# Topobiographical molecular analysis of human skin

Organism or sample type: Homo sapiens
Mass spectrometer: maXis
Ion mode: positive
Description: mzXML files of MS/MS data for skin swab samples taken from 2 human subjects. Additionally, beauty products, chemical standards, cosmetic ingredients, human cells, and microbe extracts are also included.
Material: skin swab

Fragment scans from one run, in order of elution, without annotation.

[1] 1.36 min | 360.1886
[95.0510, 36] [105.0335, 508] [106.0392, 67] [140.0448, 30] [150.9836, 30] [163.0743, 999] [164.0790, 188] [165.0781, 31] [177.0960, 36] [190.9864, 39] [199.0626, 39] [203.0543, 33] [211.0209, 31] [226.1295, 33] [243.1443, 41] [245.0684, 31] [272.0422, 31] [286.0831, 33] [287.1029, 33] [323.0902, 24] [340.1279, 38]

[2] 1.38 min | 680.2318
[212.0995, 36] [240.8526, 36] [304.9880, 34] [311.2030, 40] [317.9982, 36] [322.9881, 36] [329.0475, 38] [337.1027, 550] [337.1645, 38] [338.1045, 139] [338.1509, 40] [339.1092, 31] [365.1348, 999] [366.1388, 197] [367.1456, 96] [471.0624, 34] [544.9876, 36] [570.6235, 38]

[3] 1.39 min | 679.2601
[132.0385, 42] [139.0396, 46] [143.1058, 59] [199.0289, 40] [232.8274, 48] [306.9702, 61] [322.7916, 48] [326.9771, 44] [336.2925, 40] [337.1051, 540] [338.1066, 55] [339.1087, 46] [359.9478, 40] [365.1347, 999] [366.1377, 164] [367.1434, 63] [379.0854, 40] [397.0927, 50] [397.9172, 40] [413.0332, 44] [449.0852, 42] [479.0223, 46] [486.5314, 46] [522.0054, 42] [529.5822, 44] [548.5298, 55] [621.9708, 44] [651.5634, 42]

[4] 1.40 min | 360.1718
[100.9668, 32] [104.9834, 32] [105.0340, 392] [106.0345, 45] [124.9760, 35] [138.0124, 27] [143.1081, 32] [163.0740, 999] [164.0782, 183] [165.0774, 37] [170.9331, 32] [180.0690, 38] [181.0494, 35] [183.0991, 56] [191.0083, 28] [201.1240, 34] [211.1277, 31] [245.0701, 34] [260.1537, 30] [279.0782, 31] [283.1315, 38] [291.0171, 28] [301.0737, 34] [305.0886, 28] [319.6737, 27]

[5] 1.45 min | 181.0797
[93.0670, 148] [97.9675, 460] [113.9637, 320] [116.9738, 195] [123.0434, 203] [123.0785, 297] [123.1006, 195] [125.0560, 148] [128.9844, 156] [133.0274, 258] [137.0592, 187] [137.0913, 172] [141.9568, 398] [147.0497, 172] [149.0624, 195] [152.0360, 164] [155.0711, 187] [155.1053, 172] [157.9913, 148] [159.9693, 585] [165.0840, 211] [171.0888, 164] [179.0115, 180] [179.0688, 398] [181.0815, 999]

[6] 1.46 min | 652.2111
[105.0344, 56] [163.0693, 103] [313.1034, 50] [321.9636, 72] [335.7387, 58] [337.1023, 999] [338.1060, 230] [339.1112, 61] [341.2289, 56] [342.1256, 58] [350.9970, 61] [353.0710, 50] [374.4394, 53] [420.9296, 72] [479.0052, 53] [513.5100, 58] [543.1791, 53] [595.6787, 61] [609.2446, 53]

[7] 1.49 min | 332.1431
[105.0328, 242] [149.0589, 999] [150.0611, 189] [159.1003, 29] [166.0891, 29] [179.0700, 35] [186.0675, 42] [187.1076, 32] [215.0953, 29] [225.0844, 38] [226.1087, 30] [233.0885, 33] [243.0452, 53] [255.0357, 38] [257.2407, 30] [261.1359, 29] [271.0922, 32] [275.0741, 29] [291.0172, 29] [292.2258, 39] [293.0149, 29] [295.0858, 32] [315.1196, 44]

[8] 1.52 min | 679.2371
[105.0322, 37] [149.0566, 42] [240.9976, 40] [290.0039, 37] [297.9016, 35] [297.9805, 54] [316.1184, 39] [337.1031, 334] [338.1071, 130] [363.0626, 60] [363.1725, 33] [364.2834, 35] [365.0238, 35] [365.1354, 999] [366.1343, 335] [368.1342, 40] [384.8282, 33] [490.7329, 44] [493.1494, 35] [506.8816, 39] [557.1732, 40] [613.4473, 37] [619.0627, 25] [622.5809, 39]

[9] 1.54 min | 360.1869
[105.0322, 214] [106.0373, 52] [118.0967, 21] [132.0842, 27] [141.0842, 23] [163.0499, 28] [163.0748, 999] [164.0779, 148] [165.0798, 24] [166.0532, 25] [177.0828, 27] [193.0802, 28] [201.0225, 23] [203.1024, 21] [205.0764, 25] [221.1111, 23] [223.0280, 23] [231.0923, 26] [263.0928, 21] [264.9633, 25] [280.1121, 27]

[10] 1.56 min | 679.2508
[181.0494, 51] [192.8731, 60] [271.9897, 62] [332.8560, 51] [337.1051, 377] [338.1138, 55] [339.1120, 48] [341.1075, 51] [345.9643, 46] [353.1269, 44] [363.1270, 44] [365.1355, 999] [365.3505, 55] [366.1360, 310] [367.1419, 117] [391.0779, 44] [422.9223, 44] [512.0511, 60] [515.0652, 44] [559.1177, 46] [596.8922, 48]

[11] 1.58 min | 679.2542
[134.9997, 29] [164.0737, 29] [235.0107, 31] [257.9778, 31] [263.0027, 39] [268.1248, 32] [316.1177, 25] [320.0650, 28] [321.1329, 28] [324.9277, 35] [335.1888, 34] [337.1029, 599] [337.1609, 57] [338.1096, 135] [339.1129, 74] [364.7087, 38] [365.1355, 999] [366.1392, 403] [367.1326, 49] [368.1412, 27] [407.4763, 32] [414.1453, 29] [426.0191, 27] [427.0866, 27] [434.9371, 36] [474.4862, 34] [482.9795, 25] [528.9557, 29] [563.9374, 27] [605.0365, 29] [660.7355, 31] [676.1712, 29]

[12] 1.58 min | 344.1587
[105.0327, 588] [106.0336, 38] [151.1132, 40] [163.0750, 999] [164.0763, 160] [165.0788, 36] [181.0521, 38] [181.0762, 47] [182.0864, 34] [191.0029, 38] [197.0091, 40] [207.1143, 38] [252.9160, 40] [270.1568, 40] [284.3138, 42] [287.0832, 32] [297.0615, 38] [311.2134, 40] [315.1118, 38] [329.0909, 40]

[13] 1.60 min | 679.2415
[235.0718, 58] [291.0818, 63] [321.2470, 46] [323.1599, 65] [337.0552, 48] [337.1024, 617] [338.1111, 109] [339.2121, 48] [340.0952, 63] [364.2723, 58] [365.1345, 999] [366.1393, 467] [367.1438, 82] [543.4435, 51] [546.4974, 53] [557.0657, 48] [592.1179, 58] [617.0624, 58]

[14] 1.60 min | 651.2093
[175.0332, 53] [250.9848, 67] [253.1090, 58] [309.0291, 56] [309.1619, 56] [337.1052, 999] [338.1082, 323] [338.1803, 53] [339.1033, 117] [366.1462, 42] [377.4192, 58] [464.5139, 72] [526.7999, 61]

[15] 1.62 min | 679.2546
[107.0572, 55] [163.0770, 52] [228.0111, 47] [281.1381, 55] [301.0843, 62] [316.8754, 55] [337.1038, 465] [338.1073, 174] [339.1093, 109] [343.1561, 47] [365.1331, 999] [365.1949, 65] [366.1384, 276] [367.1332, 45] [368.1415, 32] [383.0987, 60] [384.0995, 60] [486.1503, 70] [500.0344, 47] [505.6070, 82] [520.5487, 70] [522.9556, 50] [535.1237, 52] [584.6284, 50] [585.0468, 47]

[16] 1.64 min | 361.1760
[105.0329, 423] [106.0358, 34] [149.0223, 36] [149.0576, 43] [155.0658, 40] [161.1329, 49] [163.0742, 999] [164.0780, 218] [165.0773, 32] [166.0815, 41] [183.0587, 51] [191.1459, 36] [195.0828, 36] [199.0609, 34] [205.9857, 49] [215.0166, 47] [217.1207, 41] [225.0994, 36] [240.9915, 40] [242.1503, 49] [263.0511, 45] [269.9739, 36] [270.0817, 38] [271.0955, 47] [283.0313, 36] [289.0331, 40] [301.1084, 41]

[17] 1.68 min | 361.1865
[105.0329, 477] [116.9888, 35] [132.9838, 37] [149.0589, 44] [153.0083, 39] [163.0740, 999] [164.0766, 366] [165.0760, 37] [177.0511, 33] [181.0387, 37] [181.0923, 47] [183.0990, 33] [199.0634, 44] [209.1163, 42] [219.0349, 46] [219.0937, 39] [225.1083, 35] [227.1592, 33] [250.0815, 39] [253.0899, 39] [259.0070, 33] [289.0973, 33] [293.1305, 42] [321.1222, 39] [328.1754, 39] [332.9975, 39]

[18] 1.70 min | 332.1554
[105.0326, 327] [105.0589, 50] [105.1078, 39] [106.0346, 46] [123.0433, 34] [130.9466, 33] [149.0596, 999] [150.0632, 207] [151.0677, 55] [181.0468, 36] [194.9884, 41] [208.9496, 41] [215.1070, 38] [270.1471, 43] [278.9522, 34] [281.0314, 45] [295.1902, 38] [305.0854, 34] [313.0296, 38] [313.0699, 36] [313.2266, 39] [315.1169, 39]

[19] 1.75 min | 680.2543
[139.0443, 36] [163.0769, 44] [221.1171, 40] [259.0805, 51] [337.1033, 484] [338.1053, 118] [339.1100, 62] [365.1342, 999] [366.1393, 311] [367.1360, 53] [374.9010, 42] [375.0589, 38] [390.4373, 42] [505.0927, 42] [508.0819, 51]

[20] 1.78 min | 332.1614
[105.0333, 240] [106.0366, 32] [125.0627, 42] [127.0381, 35] [149.0586, 999] [150.0621, 135] [151.0716, 42] [157.0804, 41] [179.0886, 54] [199.1047, 32] [230.9353, 41] [234.9406, 42] [241.9894, 34] [243.2590, 35] [273.1255, 32] [277.0792, 32] [287.9525, 32] [291.2003, 35] [293.0556, 34] [305.0956, 47] [312.2842, 32] [327.0311, 37]

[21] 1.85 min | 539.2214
[105.0304, 80] [127.9833, 73] [137.0565, 92] [149.0698, 96] [175.0569, 88] [181.0469, 77] [189.1310, 84] [193.0086, 77] [223.0984, 96] [225.1059, 153] [251.0195, 77] [286.0497, 80] [289.0874, 77] [298.1267, 92] [309.0361, 73] [322.0173, 80] [337.1050, 999] [338.1085, 383] [348.0942, 96] [355.0277, 103] [357.1023, 111] [365.1357, 61] [366.1359, 65] [396.0796, 73] [420.1389, 96] [432.2010, 103] [443.1355, 73] [465.1655, 77] [468.2235, 73] [482.0648, 80] [498.4839, 54]

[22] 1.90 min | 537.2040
[194.0873, 77] [222.9897, 71] [223.0935, 113] [225.1134, 110] [238.8730, 65] [291.0920, 83] [312.2458, 65] [323.2172, 59] [329.0912, 68] [337.1036, 999] [338.1033, 226] [339.1063, 68] [354.1854, 56] [365.1317, 48] [365.2255, 71] [416.1062, 65] [451.2708, 83] [475.0020, 59] [502.5096, 62]

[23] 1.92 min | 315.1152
[105.0320, 336] [106.0377, 60] [115.1063, 39] [127.0718, 60] [129.1019, 45] [149.0583, 999] [150.0618, 136] [165.0965, 52] [167.0206, 47] [177.0909, 52] [181.0602, 43] [207.0486, 43] [209.0100, 37] [211.1539, 41] [216.1180, 50] [222.1947, 41] [227.1743, 43] [231.2165, 47] [253.0944, 41] [263.0898, 39] [270.0458, 43] [271.0367, 37] [272.2687, 41] [281.1382, 37] [289.0603, 45] [295.1185, 47] [297.2467, 43] [313.1656, 78]

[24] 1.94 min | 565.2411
[177.0856, 82] [186.9826, 55] [223.0876, 52] [225.1120, 109] [240.0974, 68] [243.1072, 57] [252.1357, 52] [253.1185, 52] [331.2224, 71] [337.1009, 49] [353.0748, 55] [356.1335, 52] [358.9982, 60] [365.1326, 999] [366.1393, 259] [367.1337, 55] [411.1609, 52] [418.1850, 65] [446.0320, 55] [486.1416, 55] [501.9568, 60] [513.3074, 55] [549.0984, 57] [551.0942, 57] [563.6072, 57]

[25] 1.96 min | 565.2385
[129.0448, 71] [139.0397, 61] [201.0198, 61] [205.0908, 80] [207.0944, 61] [210.9633, 71] [225.1076, 48] [240.0358, 100] [240.9669, 61] [247.9264, 84] [251.1203, 71] [277.0959, 84] [281.1363, 58] [301.0636, 61] [313.1915, 84] [314.6921, 71] [327.0133, 61] [337.1064, 122] [338.1055, 87] [346.9045, 61] [351.0753, 61] [359.0359, 71] [365.0772, 77] [365.1357, 999] [366.1367, 350] [367.1370, 151] [388.1038, 61] [444.0859, 84] [465.0711, 67] [466.0405, 61] [516.6732, 64] [524.9034, 67]

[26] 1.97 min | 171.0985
[95.0482, 67] [95.0851, 64] [98.0319, 51] [107.0468, 56] [109.0271, 264] [109.1116, 69] [110.0314, 59] [110.9731, 64] [111.0044, 184] [111.0464, 67] [113.0085, 67] [123.0851, 59] [124.0120, 93] [125.0604, 56] [125.0938, 69] [126.0311, 174] [128.9860, 67] [130.0086, 72] [133.0502, 59] [135.0782, 53] [137.1239, 64] [138.0404, 53] [141.0531, 863] [142.0257, 56] [142.0589, 150] [142.9987, 53] [143.0548, 64] [147.0441, 72] [150.0210, 53] [151.0032, 56] [151.0717, 110] [153.0887, 115] [155.1072, 115] [156.0580, 77] [169.0491, 353] [171.0991, 999]

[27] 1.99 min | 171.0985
[93.0327, 22] [95.0486, 38] [97.0305, 20] [100.0858, 24] [100.9928, 23] [109.0263, 91] [109.0652, 31] [111.0078, 38] [113.0254, 25] [113.0580, 37] [113.9573, 21] [119.0167, 24] [121.0517, 26] [123.0807, 21] [124.0132, 25] [125.0581, 30] [126.0303, 79] [127.0392, 22] [130.0088, 21] [130.0426, 27] [135.0782, 21] [137.0960, 24] [141.0544, 288] [141.0937, 23] [142.0569, 74] [143.0582, 23] [146.0653, 21] [149.1109, 25] [151.0741, 43] [152.0791, 28] [153.0913, 47] [155.1026, 53] [156.9882, 24] [160.0520, 23] [169.0481, 287] [171.0986, 999]

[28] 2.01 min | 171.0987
[75.9183, 27] [93.0671, 23] [95.0511, 20] [96.0520, 23] [97.0659, 28] [99.0424, 25] [107.0833, 22] [109.0250, 42] [109.0640, 37] [109.0972, 19] [110.9741, 22] [111.0068, 53] [111.0369, 21] [111.0788, 23] [113.0932, 21] [120.0319, 25] [123.0455, 25] [123.0811, 23] [123.9691, 20] [125.0586, 24] [126.0303, 81] [126.0854, 20] [127.0740, 20] [128.0255, 23] [128.9842, 26] [129.0245, 21] [138.0382, 22] [141.0537, 238] [142.0603, 34] [146.0198, 26] [146.0582, 20] [151.0777, 36] [154.0263, 60] [169.0486, 161] [169.0798, 22] [171.0985, 999]

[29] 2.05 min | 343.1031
[91.0527, 32] [98.0969, 32] [99.0463, 39] [105.0329, 305] [106.0366, 103] [123.0442, 99] [125.0171, 39] [129.1012, 35] [139.0771, 35] [140.0440, 35] [147.0410, 33] [155.0364, 30] [159.0576, 39] [161.0623, 30] [163.0338, 36] [163.0751, 999] [165.0070, 32] [165.0546, 35] [175.0936, 33] [181.0477, 82] [182.0520, 52] [185.0708, 41] [193.0501, 137] [199.0579, 61] [205.0480, 36] [229.9665, 33] [250.1255, 38] [251.0918, 32] [277.1818, 32] [280.0789, 32] [281.0280, 32] [285.0685, 50] [289.1210, 32] [299.0858, 41] [317.0936, 35] [325.0903, 120]

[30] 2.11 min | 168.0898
[106.0434, 61] [108.0531, 61] [109.0731, 58] [109.1013, 80] [110.9783, 77] [111.0076, 151] [112.0416, 77] [117.0887, 180] [125.0595, 84] [125.0942, 71] [127.9586, 71] [127.9833, 74] [131.1066, 263] [133.0389, 96] [140.9427, 74] [141.0590, 71] [146.0582, 67] [148.0447, 87] [148.0738, 74] [149.0916, 129] [149.1158, 999] [149.9863, 74] [150.1201, 106] [151.0424, 87] [151.1197, 103] [154.0320, 84] [165.0097, 61] [166.0251, 61] [168.0905, 235]
